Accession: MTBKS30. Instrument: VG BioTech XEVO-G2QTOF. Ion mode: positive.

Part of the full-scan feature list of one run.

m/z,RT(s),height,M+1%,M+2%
149.954,45,5.6e2,-,-
199.944,45,5.3e2,-,-
228.967,45,4.7e2,-,-
240.919,45,4.5e2,-,-
263.933,45,4.2e2,-,-
239.966,46,4.2e2,-,-
134.003,46,4.7e2,-,-
116.987,46,4.5e2,-,-
382.928,46,8.6e2,-,-
158.963,46,5.6e2,-,-
242.004,46,5.2e2,-,-
130.086,46,6.3e2,-,-
133.998,46,4.6e2,-,-
114.103,46,4.7e2,-,-
146.166,46,6.3e2,-,-
147.113,46,6.1e2,-,-
350.885,47,7.8e2,-,-
219.986,47,4.6e2,-,-
329.068,47,4.7e2,-,-
520.812,47,4.3e2,-,-
518.810,47,7.1e2,-,-
238.906,47,8.1e2,-,-
324.862,47,4.3e2,-,-
336.846,47,1.0e3,-,-
490.781,47,6.3e2,-,-
406.831,47,7.1e2,-,-
572.754,47,6.2e2,-,-
404.828,47,1.0e3,34,-
656.717,47,5.3e2,-,-
740.672,48,4.8e2,-,-
291.856,48,8.9e2,-,-
189.160,48,4.9e2,-,-
864.611,48,4.5e2,-,-
712.636,48,4.7e2,-,-
612.720,48,5.0e2,-,-
190.913,48,1.1e3,-,-
610.721,48,1.0e3,-,-
528.762,48,9.3e2,-,-
1133.461,48,4.9e2,-,-
997.526,48,4.9e2,-,-
1173.430,48,4.2e2,-,-
276.871,49,6.6e2,-,-
1046.490,49,6.1e2,88,-
444.795,49,8.4e2,-,-
376.808,49,7.6e2,-,-
1089.475,49,6.1e2,-,-
948.576,49,5.6e2,-,-
210.883,49,5.5e2,-,-
214.047,49,5.4e2,-,-
1382.330,49,5.1e2,-,-
1116.486,49,4.8e2,35,37
1090.471,49,7.2e2,-,-
1005.517,49,7.1e2,100,45
694.681,49,7.1e2,-,-
955.549,49,6.4e2,72,-
189.162,49,6.3e2,-,-
1082.494,49,5.7e2,55,21
612.713,49,5.5e2,-,-
1050.486,49,5.4e2,-,-
1081.491,49,4.9e2,-,-
965.539,49,4.7e2,-,-
998.553,49,4.5e2,-,-
1123.470,49,4.4e2,-,-
207.892,49,1.2e3,-,-
1130.460,49,8.3e2,72,-
1047.483,49,4.5e2,-,-
864.598,49,4.3e2,-,-
966.532,49,7.2e2,-,-
778.650,49,6.4e2,-,-
1124.482,49,6.2e2,56,-
1174.442,49,6.2e2,-,-
1384.330,49,5.9e2,-,-
946.568,49,5.4e2,-,-
1165.456,49,4.3e2,-,-
796.617,49,1.3e3,-,-
358.834,49,8.9e2,-,-
963.537,49,7.6e2,-,-
276.873,49,6.4e2,-,-
1039.514,49,5.6e2,81,56
1468.331,49,5.4e2,-,-
948.539,49,4.2e2,-,-
1216.429,49,1.1e3,-,-
376.812,49,8.5e2,-,-
1384.348,49,6.8e2,56,70
921.551,49,6.3e2,-,-
696.682,49,4.5e2,-,-
712.652,49,1.3e3,-,-
1300.382,49,7.9e2,49,47
528.745,49,7.3e2,-,-
882.576,49,5.0e2,-,-
1258.421,49,4.3e2,-,-
1132.466,49,1.2e3,42,46
459.771,49,7.5e2,-,-
545.742,49,6.0e2,-,-
209.979,50,5.5e2,-,-
251.032,50,7.9e2,-,-
712.666,50,7.5e2,-,-
207.887,50,5.0e2,-,-
462.855,50,8.8e2,-,-
349.884,50,6.2e2,-,-
265.922,50,5.2e2,-,-
632.776,50,5.1e2,-,-
360.921,50,4.4e2,-,-
378.895,50,1.3e3,-,-
644.788,50,1.0e3,-,-
465.042,50,6.7e2,-,-
546.910,50,6.4e2,-,-
712.744,50,6.1e2,-,-
630.875,50,5.3e2,-,-
612.806,50,4.4e2,-,-
211.085,50,1.1e3,-,-
546.826,50,9.2e2,-,-
474.872,50,8.9e2,-,-
728.834,50,7.0e2,-,-
560.831,50,6.2e2,-,-
478.960,50,5.1e2,-,-
714.823,50,4.4e2,-,-
560.918,50,9.0e2,-,-
247.913,50,8.5e2,-,-
462.945,50,8.0e2,-,-
165.968,50,5.2e2,-,-
562.920,50,5.1e2,-,-
209.960,50,4.8e2,-,-
193.000,50,4.7e2,-,-
198.053,50,1.3e3,-,-
351.971,50,9.0e2,-,-
490.966,50,8.1e2,-,-
207.208,50,5.6e2,-,-
478.949,50,4.2e2,-,-
105.111,51,1.2e3,-,-
383.080,51,1.1e3,-,-
377.025,51,5.4e2,-,-
417.920,51,4.7e2,-,-
565.009,51,8.5e2,-,-
733.018,51,7.0e2,-,-
601.951,51,6.7e2,-,-
565.106,51,6.6e2,-,-
579.016,51,5.9e2,-,-
380.064,51,5.4e2,-,-
207.015,51,7.4e2,-,-
168.009,51,6.6e2,-,-
213.077,51,5.8e2,-,-
140.071,51,1.3e3,-,-
168.004,51,5.7e2,-,-
116.034,51,1.3e3,-,-
342.109,51,9.5e2,-,-
382.074,51,9.2e2,-,-
331.106,51,6.5e2,-,-
365.104,51,4.4e2,-,-
358.922,51,4.4e2,-,-
518.171,51,5.6e2,-,-
155.043,51,4.6e2,-,-
309.060,51,6.3e2,-,-
177.093,51,5.7e2,-,-
322.155,51,1.1e3,-,-
106.051,51,7.7e2,-,-
517.012,51,6.9e2,-,-
88.040,51,5.8e2,-,-
373.028,51,4.5e2,-,-
322.150,51,1.1e3,-,-
231.135,51,9.1e2,-,-
162.112,51,4.8e2,-,-
132.115,52,5.0e2,-,-
124.077,52,8.4e2,-,-
171.113,52,4.7e2,-,-
87.056,52,1.3e3,-,-
116.074,52,7.4e2,-,-
489.192,52,7.3e2,-,-
277.140,52,6.1e2,-,-
74.024,52,5.5e2,-,-
98.061,52,5.8e2,-,-
134.082,52,9.9e2,-,-
115.088,52,5.4e2,-,-
81.034,52,5.1e2,-,-
174.887,52,7.0e2,-,-
222.991,52,6.6e2,-,-
373.035,52,4.3e2,-,-
336.950,52,6.8e2,-,-
310.827,52,5.9e2,-,-
291.128,52,5.1e2,-,-
259.112,52,4.9e2,-,-
176.104,53,1.2e3,-,-
517.012,53,6.4e2,24,-
262.109,53,4.9e2,-,-
181.071,53,6.1e2,-,-
212.846,53,4.5e2,-,-
109.029,53,1.3e3,-,-
69.034,53,4.8e2,-,-
176.107,53,5.2e2,-,-
157.048,53,4.8e2,-,-
235.025,53,4.4e2,-,-
203.053,53,6.4e2,-,-
335.070,53,4.6e2,-,-
145.051,53,1.3e3,-,-
259.128,54,7.7e2,-,-
174.885,54,6.2e2,-,-
243.027,54,6.1e2,-,-
133.048,54,4.8e2,-,-
357.030,54,8.5e2,11,-
285.013,54,4.2e2,-,-
